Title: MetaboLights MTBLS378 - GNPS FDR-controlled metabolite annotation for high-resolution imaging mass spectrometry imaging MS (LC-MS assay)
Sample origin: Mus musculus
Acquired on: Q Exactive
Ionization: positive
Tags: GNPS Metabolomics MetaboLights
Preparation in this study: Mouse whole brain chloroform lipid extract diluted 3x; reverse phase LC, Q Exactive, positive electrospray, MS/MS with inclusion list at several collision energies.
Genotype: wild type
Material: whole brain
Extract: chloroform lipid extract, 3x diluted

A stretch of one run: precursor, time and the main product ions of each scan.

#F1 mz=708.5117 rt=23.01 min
663.454:100 607.391:71 551.333:23 72.958:6 184.074:5 663.347:4 636.737:3 356.064:2 107.133:2 463.344:2

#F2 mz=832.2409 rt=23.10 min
184.073:100 355.070:90 299.060:36 239.095:32 415.037:19 647.591:19 723.506:8 429.093:6 723.378:6 221.084:5 570.113:5 58.021:5 230.027:5 105.998:4

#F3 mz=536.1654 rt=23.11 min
299.062:100 415.037:33 503.108:26 167.056:14 281.051:13 359.027:8 149.045:7 239.096:7 223.064:6 519.139:5 221.085:2

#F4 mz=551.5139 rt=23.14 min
495.267:100 439.204:16 239.237:7 107.050:5 239.094:5 149.061:5 421.361:4 150.063:4 57.071:3 167.991:3

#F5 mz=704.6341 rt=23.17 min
383.367:100 184.074:50 606.541:10 147.117:6 313.274:5 148.071:5 257.007:4 264.713:4

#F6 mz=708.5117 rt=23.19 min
663.454:100 607.392:83 551.332:19 607.299:4 184.074:3 249.844:3 439.763:2 281.308:2 249.781:2

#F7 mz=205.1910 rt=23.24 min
87.045:100 149.023:88 70.947:68 205.190:45 70.951:15 57.071:8 165.196:7 188.165:6

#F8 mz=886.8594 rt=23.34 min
184.074:100 264.269:68 630.622:42 604.530:8 443.077:7 723.525:7 463.223:6 336.968:5 297.160:4 166.876:4 85.010:4 130.160:4 100.860:4

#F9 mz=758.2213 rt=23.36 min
299.062:100 503.107:51 184.073:48 429.091:46 367.321:42 359.029:38 355.070:37 415.039:35 239.096:25 281.052:22 72.003:21 167.056:19 149.045:8 369.337:7 723.515:6 295.104:6 729.232:6 317.800:5 225.043:5 341.017:5 221.084:5 222.030:5

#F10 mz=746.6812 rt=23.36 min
184.074:100 605.550:40 603.538:18 133.086:8 631.566:7 339.290:5 186.939:4 95.913:4 257.869:3

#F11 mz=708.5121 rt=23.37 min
663.453:100 607.391:83 551.326:20 184.073:4 171.090:2 172.966:2

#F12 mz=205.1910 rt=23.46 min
87.045:100 149.023:60 205.192:22 130.123:5 57.071:4

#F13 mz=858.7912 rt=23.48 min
537.525:100 184.074:62 207.998:52 585.524:42 575.503:18 85.102:17 287.238:14 673.513:14 71.086:13 269.227:10 203.181:9 71.996:8 599.504:8 673.612:7 601.516:7 651.528:7 577.519:4 313.274:4 723.453:3 723.570:3 171.117:2 133.153:2

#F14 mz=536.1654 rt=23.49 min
299.062:100 415.037:31 503.107:25 281.051:16 167.056:14 359.028:10 149.045:8 239.096:8 71.056:7 223.065:5 71.052:4 221.085:2

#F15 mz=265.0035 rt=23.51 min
265.003:100 256.004:82 241.988:38 223.979:8 204.054:7 127.883:6 74.993:5

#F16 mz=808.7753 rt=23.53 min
535.510:100 184.073:99 563.541:69 537.527:40 549.488:24 509.493:24 723.393:11 264.268:10 71.086:9 85.102:9 523.471:7 412.365:7 198.824:6 57.035:6 110.857:5 93.914:5

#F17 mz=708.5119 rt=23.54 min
663.454:100 607.392:69 551.327:23 72.003:7 72.007:4 184.074:3 278.213:3

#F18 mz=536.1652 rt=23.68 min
299.062:100 415.037:30 503.109:23 167.056:15 281.051:12 359.029:12 149.045:9 71.054:8 239.096:7 223.064:5 519.144:5 71.058:4 297.082:4

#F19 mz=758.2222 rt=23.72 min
299.062:100 367.321:41 429.088:37 184.074:37 503.107:35 359.028:29 355.070:25 281.053:22 239.095:20 415.036:17 369.335:15 167.056:7 392.296:6 723.504:6 221.085:5 149.046:5 225.045:5 410.138:5 373.296:5 505.835:5 444.367:4 298.125:4

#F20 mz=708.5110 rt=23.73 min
663.455:100 607.392:79 551.326:28 184.075:4 362.008:3 495.263:3 199.066:3 429.236:2 341.768:2 157.190:2 145.813:2 223.140:2 116.117:2

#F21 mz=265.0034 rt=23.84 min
265.004:100 256.004:67 241.989:22 223.274:5 114.149:5

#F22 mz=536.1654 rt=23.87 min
299.062:100 415.037:28 503.108:23 281.051:16 167.055:14 359.029:11 149.045:7 519.137:6 239.095:6 223.064:4 221.085:4

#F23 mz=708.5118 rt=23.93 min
663.454:100 607.392:76 551.327:23 72.009:6 663.346:4 495.264:3 184.074:3 441.457:3 323.096:2 211.867:2 151.107:2 79.980:2

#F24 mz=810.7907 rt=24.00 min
537.525:100 184.073:48 551.500:15 264.268:12 630.619:11 71.086:8 85.102:7 57.071:6 565.554:5 57.034:4 207.998:3

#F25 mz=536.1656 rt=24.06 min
299.062:100 415.036:36 503.108:23 167.055:13 281.052:11 359.028:10 149.045:8 239.096:5 223.064:4 519.141:2

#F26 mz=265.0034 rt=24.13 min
265.003:100 256.003:92 71.024:76 241.987:31 71.028:12 223.977:9 226.101:6 63.948:6

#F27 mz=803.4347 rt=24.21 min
767.458:100 70.972:58 184.074:27 70.968:9 723.435:8 767.332:7 185.015:6 555.444:5 689.376:5 412.493:5 275.188:5

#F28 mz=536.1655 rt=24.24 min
299.062:100 395.352:54 415.037:29 503.108:23 281.051:13 167.056:11 359.029:9 149.045:8 239.095:7 223.065:5 519.140:4

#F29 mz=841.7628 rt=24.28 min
841.762:100 656.569:58 207.999:17 184.073:5 786.286:5 415.447:5 255.817:4 614.083:4 222.972:4 417.209:4 128.078:4 176.176:4 197.940:3 65.921:3 60.994:3

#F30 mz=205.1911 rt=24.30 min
87.045:100 149.024:55 205.192:34 80.002:6 57.071:6 80.896:5 52.902:5 61.967:5

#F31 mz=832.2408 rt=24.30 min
355.070:100 184.073:72 299.062:35 239.096:26 359.030:11 429.089:9 723.427:8 393.406:7 240.076:5 250.886:5 72.998:5 79.954:4

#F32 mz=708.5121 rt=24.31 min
663.454:100 607.391:70 551.329:18 72.057:13 184.074:9 663.346:5 469.102:3 340.212:3 72.054:2 272.696:2 82.052:2

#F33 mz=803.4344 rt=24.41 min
767.459:100 70.976:48 184.074:22 70.972:12 723.439:7 511.546:5 773.991:5 730.980:5 388.691:4 320.092:4 142.841:4

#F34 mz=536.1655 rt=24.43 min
299.062:100 415.036:39 503.107:23 167.056:16 281.050:14 359.029:13 149.045:10 395.352:10 239.095:9 221.086:5 519.136:5 223.063:2

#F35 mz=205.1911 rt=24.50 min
87.045:100 149.023:71 205.191:45 57.071:11 81.924:6 166.933:6 115.100:6

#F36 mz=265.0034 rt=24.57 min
265.004:100 256.003:58 72.011:28 241.988:23

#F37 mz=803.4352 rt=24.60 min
767.455:100 184.073:34 723.520:8 451.700:7 215.045:7 432.374:6 350.965:5 279.709:5

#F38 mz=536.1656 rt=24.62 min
299.062:100 415.037:34 503.107:24 281.052:17 359.029:13 167.056:11 395.351:9 149.045:9 239.096:6 519.140:4 223.065:4 297.082:2

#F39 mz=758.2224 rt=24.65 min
299.062:100 429.089:51 367.322:43 184.074:36 359.027:31 415.036:30 503.106:28 355.071:27 239.095:21 281.051:20 392.293:9 167.057:8 225.044:7 221.086:6 647.867:6 369.335:6 149.045:5 295.100:5 65.933:5 515.405:5 95.086:4 171.167:4

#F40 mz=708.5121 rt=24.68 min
663.453:100 607.390:74 551.327:25 72.056:9 184.074:8 72.060:3 428.851:2 108.133:2

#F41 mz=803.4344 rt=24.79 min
767.459:100 184.074:20 723.510:9 376.936:5

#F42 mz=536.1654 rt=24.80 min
299.062:100 415.037:29 503.108:26 281.051:16 167.056:15 395.352:14 359.028:10 239.095:8 149.045:7 223.064:6 297.084:2 221.085:2

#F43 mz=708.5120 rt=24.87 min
663.454:100 607.392:90 551.327:28 495.267:4 184.074:4 138.012:3 239.811:3 381.036:3 149.890:2 279.828:2

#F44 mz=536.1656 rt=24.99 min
299.062:100 415.037:34 503.108:23 281.052:15 167.056:13 359.029:10 239.095:9 149.044:7 519.140:5 223.065:5 297.084:4 415.090:2

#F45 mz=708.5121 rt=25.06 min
663.454:100 607.392:77 551.327:23 72.060:10 184.074:9 663.346:4 495.256:3 319.894:2 187.981:2 120.920:2

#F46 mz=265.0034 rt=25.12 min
265.004:100 256.003:56 241.988:31 72.015:20 72.019:12 223.978:6 54.034:5 116.053:5 50.065:5 50.999:4

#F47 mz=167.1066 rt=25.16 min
82.990:100 149.024:15 149.096:4

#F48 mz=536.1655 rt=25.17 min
299.062:100 415.037:30 503.108:22 167.056:15 281.051:15 359.028:10 149.045:8 239.094:7 297.085:5 223.065:4 221.085:2 519.142:2

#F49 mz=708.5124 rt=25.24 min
663.455:100 607.391:91 551.329:30 72.058:10 184.074:8 257.159:2 209.808:2 383.057:2 228.954:2 209.976:2

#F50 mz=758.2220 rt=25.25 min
299.062:100 429.091:53 503.111:38 359.029:37 184.073:36 355.069:35 415.040:31 367.320:30 239.095:26 281.051:16 167.055:9 723.394:9 225.044:8 149.045:7 299.094:6 568.942:5 295.106:5 71.919:4

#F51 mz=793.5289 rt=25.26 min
85.077:100 652.539:25 131.082:25 723.513:9 608.568:8 410.838:6 258.063:5 603.987:5 516.106:5 405.975:5 78.990:4 57.070:4

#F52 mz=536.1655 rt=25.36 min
299.062:100 415.037:33 503.108:24 281.051:17 167.056:13 359.029:12 239.095:8 149.045:6 223.065:5 519.138:5

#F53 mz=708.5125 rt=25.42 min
663.454:100 607.392:86 551.329:28 72.062:8 72.059:5 184.074:4 253.168:3 505.233:3 219.824:2 132.013:2

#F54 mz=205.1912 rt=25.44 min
87.045:100 149.023:61 205.193:32 57.071:7 135.844:6 83.030:5 50.916:5

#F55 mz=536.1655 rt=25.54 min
299.062:100 415.038:32 503.107:23 167.055:13 281.051:13 359.028:11 239.096:9 149.045:7 519.137:5 223.065:3 221.085:2

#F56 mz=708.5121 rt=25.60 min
663.455:100 607.390:75 551.330:25 184.074:10 448.050:2 151.068:2

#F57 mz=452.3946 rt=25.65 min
70.960:100 239.149:37 261.769:9 450.364:8 149.029:8 269.783:8 164.891:8

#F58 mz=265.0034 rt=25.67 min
265.004:100 256.003:54 241.988:27 223.976:7 237.993:3 80.949:2 72.895:2 177.091:2

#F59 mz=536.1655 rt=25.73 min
299.062:100 415.037:32 503.108:23 281.052:17 167.056:13 359.029:10 149.045:7 239.095:6 223.065:5 519.135:4

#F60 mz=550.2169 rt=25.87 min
149.060:100 421.358:63 150.063:56 107.049:48 167.070:46 239.095:36 168.074:34 420.355:33 108.053:29 369.122:20 151.065:8 169.075:5 299.061:4 419.354:4 225.043:4 295.104:4 221.086:4 374.393:4 477.417:4 103.878:4 113.137:4 66.946:3
